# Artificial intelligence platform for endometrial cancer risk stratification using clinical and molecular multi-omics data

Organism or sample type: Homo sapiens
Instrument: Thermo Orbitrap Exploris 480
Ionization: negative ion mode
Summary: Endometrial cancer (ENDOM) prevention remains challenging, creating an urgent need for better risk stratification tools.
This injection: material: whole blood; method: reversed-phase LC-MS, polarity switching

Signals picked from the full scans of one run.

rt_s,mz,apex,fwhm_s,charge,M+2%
497,490.294,6.6e5,3,-,-
497,84.991,6.3e5,3,-,-
498,349.238,7.0e6,10,1,-
498,558.281,6.3e6,3,1,-
498,337.238,5.9e6,18,-,-
498,953.563,4.5e6,3,1,-
498,457.316,4.4e6,5,1,-
498,471.348,3.8e6,7,1,-
498,576.203,2.3e6,3,-,-
498,975.544,2.3e6,3,1,-
498,296.231,2.3e6,8,-,-
498,287.612,1.5e6,7,2,-
498,544.266,1.4e6,4,-,-
498,534.233,9.8e5,5,-,-
498,535.310,8.3e5,6,-,-
498,1022.624,8.3e5,9,-,-
498,119.071,7.9e5,3,-,-
499,483.369,4.3e6,7,1,-
499,249.149,9.1e5,3,-,-
499,561.255,4.6e6,5,1,-
499,387.254,3.7e6,8,1,-
499,375.254,3.2e6,4,1,-
499,742.501,2.6e6,3,1,-
499,263.628,2.0e6,9,-,-
499,577.374,1.3e6,4,-,-
499,499.364,1.2e6,15,-,-
500,566.346,7.1e6,4,1,-
500,146.966,7.0e6,7,-,-
500,492.309,6.7e6,4,1,6
500,115.076,5.1e6,15,-,-
500,305.173,3.0e6,3,-,-
500,425.327,1.9e6,5,1,-
500,308.148,1.0e6,3,-,-
500,512.269,9.8e5,6,-,-
500,267.233,9.1e5,3,-,-
500,291.158,8.3e5,3,-,-
500,464.314,8.3e5,7,-,-
500,349.148,6.9e5,6,-,-
500,180.860,6.2e5,15,-,-
501,840.575,2.1e6,9,1,-
501,866.590,1.1e6,6,1,-
501,359.221,6.7e5,7,-,-
501,345.243,6.5e5,5,-,-
501,501.320,6.4e5,10,-,-
501,212.849,6.2e5,13,-,-
501,323.259,6.2e5,3,-,-
501,83.025,7.3e6,10,-,-
501,485.327,5.5e6,9,1,-
501,293.212,4.6e6,3,-,-
501,503.337,1.5e6,14,1,-
501,329.170,8.1e5,5,2,-
501,465.359,7.0e5,3,-,-
501,127.001,6.6e5,14,-,-
502,305.248,6.4e6,3,1,-
502,590.346,6.3e6,3,1,-
502,477.322,2.9e6,32,-,-
502,231.187,2.7e6,3,-,-
502,580.317,2.3e6,3,-,-
502,361.238,2.3e6,25,1,-
502,686.364,1.6e6,3,-,-
502,766.539,8.4e5,9,1,-
502,545.288,6.7e5,3,-,-
502,285.207,6.1e5,4,-,-
503,317.248,1.3e6,7,-,-
503,631.337,8.5e5,4,-,-
503,290.179,8.0e5,5,-,-
503,1099.694,3.8e6,3,1,-
503,380.257,3.0e6,4,-,-
503,327.218,1.2e6,5,-,-
503,971.609,1.1e6,4,-,-
503,858.585,1.0e6,5,1,-
504,134.895,4.0e6,27,-,-
504,616.362,9.6e5,5,-,-
504,457.296,7.0e5,13,-,-
504,537.328,6.4e5,3,-,-
505,530.302,5.5e6,12,1,42
505,375.290,2.4e6,4,1,-
505,718.503,2.2e6,4,1,-
505,242.080,1.9e6,5,-,-
505,1035.661,1.4e6,3,1,-
505,975.641,1.0e6,4,-,-
505,239.165,9.0e5,4,-,-
505,980.657,8.3e5,4,-,-
505,138.588,7.7e5,10,-,-
505,116.632,7.7e5,3,-,-
505,423.275,7.4e5,13,-,-
505,237.186,3.3e6,3,1,-
505,636.349,3.1e6,7,1,-
505,497.348,2.4e6,13,-,-
505,319.228,1.5e6,4,-,-
505,464.278,1.1e6,3,-,-
505,471.728,7.8e5,7,-,-
505,1131.681,7.0e5,5,-,-
505,159.894,6.7e5,20,-,-
506,385.259,2.0e6,3,1,-
506,467.317,1.5e6,4,-,-
506,744.517,1.1e6,3,-,-
506,564.367,1.1e6,3,-,-
506,1052.648,8.7e5,11,1,-
506,1025.636,6.3e5,6,-,-
507,294.619,4.9e6,5,2,-
507,271.228,3.8e6,4,1,-
507,213.186,3.7e6,6,1,-
507,469.332,2.4e6,5,1,-
507,490.330,1.3e6,5,-,-
507,706.502,1.2e6,3,-,-
507,267.196,7.0e5,10,-,-
507,401.269,6.0e5,6,-,-
507,83.025,7.3e6,7,-,-
507,146.966,4.4e6,3,-,-
507,361.187,2.8e6,3,-,-
507,331.264,1.8e6,3,-,-
507,273.186,1.6e6,3,-,-
507,347.172,1.5e6,3,-,-
507,997.625,1.4e6,3,-,-
507,1021.625,1.1e6,2,1,-
507,307.264,1.1e6,4,-,-
507,329.248,9.8e5,8,-,-
507,475.342,9.8e5,3,-,-
507,630.377,8.1e5,3,-,-
507,479.283,7.7e5,4,-,-
507,325.184,6.8e5,18,-,-
508,491.283,3.7e6,4,1,-
508,347.259,1.2e6,3,-,-
508,550.383,8.3e5,24,-,-
508,842.587,7.2e5,3,-,-
509,269.212,5.7e6,4,1,-
509,431.316,4.4e6,3,1,-
509,583.336,2.8e6,3,-,-
509,321.243,1.5e6,7,-,-
509,349.167,7.4e5,7,-,-
509,293.212,5.6e6,5,1,-
509,720.518,2.6e6,3,-,-
509,381.264,2.5e6,3,-,-
509,1035.661,1.7e6,6,-,-
509,373.274,1.2e6,3,-,-
509,343.264,1.1e6,9,-,-
509,569.406,9.0e5,14,-,-
510,558.268,3.1e6,5,-,-
510,281.173,3.0e6,4,-,-
510,523.364,2.9e6,8,1,-
510,549.379,2.2e6,32,-,-
510,77.168,2.0e6,3,-,-
510,439.306,1.8e6,3,-,-
510,654.308,1.6e6,6,-,-
510,460.315,1.3e6,5,-,-
510,567.390,1.3e6,9,-,-
510,267.157,1.2e6,3,-,-
510,795.519,9.8e5,9,-,-
510,413.326,9.8e5,3,-,-
510,236.105,9.7e5,9,-,-
510,788.544,8.9e5,3,-,-
510,160.893,8.4e5,12,-,-
510,460.283,5.4e6,3,1,-
510,433.332,1.3e6,3,-,-
510,421.331,1.3e6,5,-,-
510,427.306,1.2e6,5,-,-
510,526.383,1.0e6,9,-,-
510,714.507,7.7e5,30,-,-
510,134.047,6.1e5,9,-,-
511,495.272,6.1e6,5,1,-
511,243.196,3.2e6,3,-,-
511,421.296,1.6e6,18,-,-
511,975.641,1.6e6,5,1,-
511,435.252,1.5e6,9,-,-
511,610.408,1.2e6,7,1,-
511,478.326,1.0e6,22,-,-
511,535.364,9.7e5,5,-,-
511,120.079,8.9e5,4,-,-
511,78.959,6.4e5,10,-,-
511,165.019,6.4e5,12,-,-
511,430.296,6.3e5,3,-,-
512,505.353,6.8e6,9,1,-
512,89.024,5.6e6,10,-,-
512,518.967,4.8e6,4,-,-
512,224.069,3.6e6,8,-,-
512,409.236,2.2e6,6,-,-
512,584.358,1.9e6,3,-,-
512,579.389,1.7e6,3,-,-
512,562.956,1.2e6,3,-,-
512,116.632,1.0e6,5,-,-
512,1036.665,1.0e6,4,-,-
512,138.588,9.9e5,4,-,-
512,391.226,7.8e5,6,-,-
512,239.078,6.1e5,11,-,-
513,287.223,7.3e5,5,-,-
513,638.329,6.6e5,3,-,-
513,351.163,3.4e6,4,1,-
513,630.377,1.5e6,3,-,-
513,383.280,1.0e6,14,-,-
513,211.134,8.3e5,5,-,-
514,744.517,2.4e6,3,-,-
514,259.191,9.0e5,9,-,-
514,134.895,4.3e6,7,-,-
514,239.059,3.7e6,3,-,-
514,185.118,2.4e6,11,-,-
514,760.479,2.1e6,5,1,-
514,165.041,1.5e6,4,-,-
514,443.337,1.0e6,3,-,-
514,224.027,1.0e6,3,-,-
514,466.293,7.3e5,3,-,-
514,73.029,6.7e5,18,-,-
515,284.223,7.0e6,4,1,-
515,479.298,4.5e6,3,-,-
515,521.288,3.3e6,5,1,-
515,947.609,2.1e6,5,-,-
515,319.227,1.7e6,4,-,-
515,680.322,1.0e6,5,-,-
515,371.280,6.6e5,7,-,-
516,786.495,6.4e6,4,1,11
516,973.624,5.8e6,4,1,-
516,556.317,4.1e6,5,-,-
516,345.243,2.8e6,3,-,-
516,770.533,2.5e6,4,1,-
516,720.518,2.2e6,5,1,-
516,271.227,2.0e6,3,-,-
516,205.196,1.6e6,3,-,-
516,610.372,8.5e5,5,-,-
516,528.309,6.7e6,3,1,-
516,746.533,5.1e6,3,1,-
516,321.280,4.3e6,3,1,-
516,886.616,2.6e6,4,1,-
516,299.201,1.5e6,4,-,-
516,405.301,1.4e6,4,-,-
516,796.550,1.2e6,3,-,-
516,347.259,1.2e6,11,-,-
516,1087.695,9.6e5,3,1,-
516,428.265,8.3e5,5,-,-
516,636.424,6.1e5,7,-,-
517,487.342,5.2e6,17,1,-
517,860.601,1.0e6,5,1,-
517,984.689,9.0e5,9,1,-
518,485.327,6.3e6,4,1,-
518,411.290,3.9e6,3,1,-
518,263.628,1.8e6,19,-,-
518,327.254,1.7e6,10,-,-
518,325.274,1.5e6,4,-,-
518,397.295,1.4e6,6,-,-
518,385.296,1.3e6,5,-,-
518,219.175,7.0e5,6,-,-
518,511.363,6.6e5,13,-,-
518,415.285,2.8e6,19,-,-
518,417.337,2.5e6,10,1,-
518,251.201,1.5e6,3,-,-
518,884.601,1.5e6,5,-,-
518,527.339,1.0e6,7,-,-
518,818.500,9.3e5,6,1,-
518,471.348,8.8e5,5,-,-
518,986.704,7.5e5,5,-,-
518,501.320,6.2e5,5,-,-
519,441.358,2.9e6,7,1,-
519,311.223,2.3e6,5,1,-
519,445.369,1.6e6,5,-,-
519,503.337,1.4e6,11,-,-
519,407.293,1.0e6,4,-,-
519,253.181,8.2e5,4,-,-
520,999.641,4.1e6,3,1,-
520,469.332,2.8e6,4,1,-
520,243.196,2.1e6,3,-,-
520,598.372,1.9e6,4,-,-
520,263.201,1.6e6,4,-,-
520,112.986,1.3e6,34,-,-
520,419.353,3.7e6,4,1,-
520,492.332,2.1e6,4,1,-
520,609.352,2.0e6,3,-,-
520,307.264,1.5e6,4,-,-
520,563.270,1.4e6,5,-,-
520,526.338,1.4e6,9,-,-
520,501.379,1.3e6,3,-,-
520,560.297,1.2e6,3,-,-
520,987.642,1.0e6,3,-,-
520,415.321,8.7e5,28,-,-
520,578.219,8.2e5,3,-,-
521,121.029,3.6e6,70,-,-
521,441.322,2.0e6,5,-,-
521,467.366,1.4e6,7,-,-
521,592.362,1.3e6,3,-,-
521,416.288,8.9e5,15,-,-
521,483.311,6.8e5,7,-,-
522,237.186,2.2e6,5,-,-
522,307.189,1.4e6,3,-,-
522,291.196,1.4e6,5,-,-
522,422.371,9.7e5,4,-,-
522,443.337,8.6e5,3,-,-
522,432.276,7.3e5,3,-,-
522,287.222,2.3e6,7,-,-
522,704.523,1.8e6,3,-,-
522,215.165,1.4e6,3,-,-
522,532.371,1.3e6,16,-,-
522,766.538,1.2e6,23,1,-
522,514.306,1.0e6,3,-,-
522,353.179,8.6e5,4,-,-
522,122.985,7.1e5,4,-,-
523,842.590,7.2e6,13,1,19
523,541.326,5.1e6,3,1,-
523,325.217,4.1e6,3,1,-
523,524.336,3.1e6,4,-,-
523,146.966,2.7e6,17,-,-
523,511.400,2.4e6,4,1,-
523,546.320,1.7e6,3,-,-
523,537.380,1.5e6,7,-,-
523,866.590,1.3e6,11,1,-
523,716.522,9.6e5,14,-,-
523,100.040,6.7e5,46,-,-
523,180.860,6.4e5,13,-,-
524,321.243,5.9e6,3,-,-
524,269.212,3.6e6,9,-,-
524,840.575,2.2e6,14,1,-
524,496.304,2.1e6,3,-,-
524,790.561,2.0e6,14,1,-
524,293.212,1.4e6,5,-,-
524,329.233,9.0e5,3,-,-
524,335.259,7.6e5,7,-,-
524,242.176,6.9e5,3,-,-
524,768.554,3.0e6,14,1,-
524,627.483,1.1e6,3,-,-
524,278.187,8.2e5,9,-,-
524,431.280,6.7e5,11,-,-
524,593.367,6.1e5,6,-,-
525,543.341,4.4e6,4,1,-
525,504.309,4.2e6,5,1,-
525,589.447,3.8e6,5,1,-
525,531.369,3.2e6,24,-,-
525,485.382,2.7e6,4,1,-
525,526.352,2.6e6,3,-,-
525,280.622,1.4e6,15,-,-
525,732.554,1.4e6,2,-,-
525,546.364,1.2e6,4,-,-
525,516.322,1.2e6,5,-,-
525,333.280,1.0e6,11,-,-
525,241.217,6.4e5,15,-,-
526,447.311,6.5e6,7,1,-
526,571.336,4.9e6,3,1,-
526,269.248,3.3e6,5,-,-
526,214.189,2.9e6,7,-,-
526,760.548,1.8e6,3,-,-
526,403.321,1.5e6,4,1,-
526,231.212,1.3e6,3,-,-
526,455.220,1.3e6,5,-,-
526,333.205,1.1e6,3,-,-
526,323.259,8.3e5,4,-,-
526,404.288,7.8e5,8,-,-
526,624.455,7.0e5,13,-,-
526,253.217,6.8e5,11,-,-
526,490.330,3.8e6,4,1,-
526,544.317,1.0e6,3,-,-
527,257.227,4.1e6,3,-,-
527,564.366,3.4e6,5,1,-
527,525.379,2.8e6,19,-,-
527,625.468,2.7e6,7,1,-
527,534.267,2.3e6,4,1,-
527,373.275,1.2e6,5,-,-
527,429.301,1.1e6,13,-,-
527,401.269,7.6e5,12,-,-
527,828.575,6.9e5,12,-,-
527,270.215,6.7e5,11,-,-
528,257.212,4.1e6,5,-,-
528,403.285,2.8e6,7,-,-
528,421.368,2.4e6,8,-,-
528,447.384,2.4e6,7,-,-
528,528.354,1.8e6,5,-,-
528,187.097,1.8e6,3,-,-
528,568.268,1.7e6,4,-,-
528,621.436,1.1e6,23,1,-
528,305.197,9.3e5,20,-,-
528,320.267,8.9e5,5,-,-
528,527.395,6.1e6,4,1,-
528,321.174,5.6e6,4,1,-
528,337.238,3.0e6,3,-,-
528,539.373,1.9e6,3,-,-
528,594.378,1.5e6,3,-,-
528,405.337,1.3e6,13,-,-
528,529.354,1.0e6,25,-,-
528,580.386,9.3e5,5,-,-
528,447.348,8.5e5,11,-,-
528,577.410,6.7e5,16,-,-
529,367.285,5.0e6,12,1,-
529,351.254,3.5e6,3,1,-
529,552.367,2.3e6,3,-,-
529,408.284,1.3e6,3,-,-
529,187.134,1.3e6,7,-,-
529,520.341,1.3e6,4,-,-
529,513.358,1.1e6,25,-,-
530,802.559,1.5e6,7,1,-
530,555.426,1.3e6,5,-,-
530,447.295,1.0e6,3,-,-
530,399.311,1.0e6,3,-,-
530,365.164,8.8e5,3,-,-
530,385.296,6.4e5,3,-,-
530,425.327,6.2e6,5,1,-
530,466.293,3.4e6,5,-,-
530,215.165,3.3e6,3,-,-
530,493.299,3.2e6,4,1,-
530,569.273,3.0e6,5,-,-
530,413.327,2.9e6,5,-,-
530,441.301,2.2e6,12,-,-
530,99.926,2.1e6,25,-,-
530,279.614,1.9e6,23,-,-
530,336.254,1.4e6,3,-,-
530,431.220,1.2e6,5,-,-
